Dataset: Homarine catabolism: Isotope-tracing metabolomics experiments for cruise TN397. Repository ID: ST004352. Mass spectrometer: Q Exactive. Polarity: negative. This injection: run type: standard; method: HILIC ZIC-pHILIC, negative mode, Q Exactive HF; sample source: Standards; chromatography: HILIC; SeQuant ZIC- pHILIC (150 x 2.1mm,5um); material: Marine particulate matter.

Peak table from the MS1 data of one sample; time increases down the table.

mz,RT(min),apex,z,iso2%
116.934,2.72,6.9e4,-,-
159.031,2.72,6.4e4,-,-
124.059,2.72,5.5e4,-,-
132.019,2.72,5.4e4,-,-
131.061,2.72,5.4e4,-,-
227.105,2.73,6.5e4,-,-
138.030,2.75,7.6e4,-,-
187.073,2.75,7.3e4,-,-
237.089,2.75,6.5e4,-,-
83.013,2.75,4.5e4,-,-
67.029,2.76,3.2e5,-,-
116.024,2.76,2.7e5,-,-
148.062,2.76,1.6e5,-,-
151.062,2.76,1.5e5,-,-
202.073,2.76,1.4e5,-,-
183.067,2.76,1.3e5,-,-
61.036,2.76,1.2e5,-,-
117.020,2.76,1.2e5,-,-
115.029,2.76,1.0e5,-,-
158.072,2.76,9.2e4,-,-
196.063,2.76,9.0e4,-,-
108.044,2.76,7.6e4,-,-
158.055,2.76,7.0e4,-,-
218.105,2.76,6.4e4,-,-
66.017,2.76,6.1e4,-,-
255.100,2.76,6.0e4,-,-
149.054,2.76,5.9e4,-,-
171.139,2.76,5.7e4,-,-
179.057,2.76,5.4e4,-,-
137.071,2.76,5.1e4,-,-
119.048,2.76,4.9e4,-,-
175.098,2.76,4.6e4,-,-
217.073,2.78,5.7e4,-,-
115.050,2.79,8.6e4,-,-
87.019,2.79,7.8e4,-,-
129.030,2.79,6.0e4,-,-
221.155,2.79,4.7e4,-,-
117.091,2.79,4.1e4,-,-
147.056,2.81,6.1e4,-,-
248.766,2.81,6.0e4,-,-
239.113,2.81,5.2e4,-,-
178.062,2.81,4.9e4,-,-
122.054,2.81,4.3e4,-,-
206.047,2.81,4.0e4,-,-
61.006,2.82,6.0e4,-,-
61.011,2.82,5.8e4,-,-
141.066,2.82,4.8e4,-,-
199.170,2.82,4.3e4,-,-
186.078,2.84,3.8e5,-,-
134.072,2.84,2.7e5,-,-
104.024,2.84,1.7e5,-,-
146.046,2.84,1.0e5,-,-
139.062,2.84,7.4e4,-,-
211.074,2.84,6.9e4,-,-
96.044,2.84,6.8e4,-,-
149.083,2.84,6.5e4,-,-
164.065,2.84,5.9e4,-,-
126.066,2.84,4.8e4,-,-
122.035,2.85,4.7e5,-,-
198.078,2.85,1.8e5,-,-
94.040,2.85,1.4e5,-,-
112.051,2.85,1.3e5,-,-
184.062,2.85,1.2e5,-,-
204.089,2.85,1.0e5,-,-
138.030,2.85,9.1e4,-,-
199.074,2.85,8.4e4,-,-
179.094,2.85,6.2e4,-,-
229.084,2.85,5.4e4,-,-
152.082,2.85,4.9e4,-,-
263.066,2.85,4.7e4,-,-
114.935,2.87,7.9e4,-,-
143.036,2.87,6.9e4,-,-
336.328,2.87,6.0e4,-,-
200.057,2.87,5.5e4,-,-
187.098,2.87,4.9e4,-,-
119.024,2.88,2.0e5,-,-
93.020,2.88,1.1e5,-,-
117.045,2.88,9.5e4,-,-
166.062,2.88,9.2e4,-,-
193.073,2.88,9.1e4,-,-
228.089,2.88,8.7e4,-,-
201.089,2.88,8.4e4,-,-
243.100,2.88,8.2e4,-,-
191.057,2.88,8.0e4,-,-
158.035,2.88,5.8e4,-,-
131.061,2.88,5.2e4,-,-
176.094,2.88,5.1e4,-,-
165.041,2.88,4.8e4,-,-
68.024,2.90,9.1e4,-,-
146.055,2.90,7.3e4,-,-
88.039,2.92,9.6e4,-,-
230.105,2.92,7.5e4,-,-
123.030,2.92,6.6e4,-,-
112.014,2.92,5.8e4,-,-
117.928,2.92,5.7e4,-,-
135.019,2.92,3.9e4,-,-
213.089,2.95,1.3e5,-,-
169.051,2.95,7.8e4,-,-
248.767,2.96,6.1e4,-,-
105.982,2.96,5.6e4,-,-
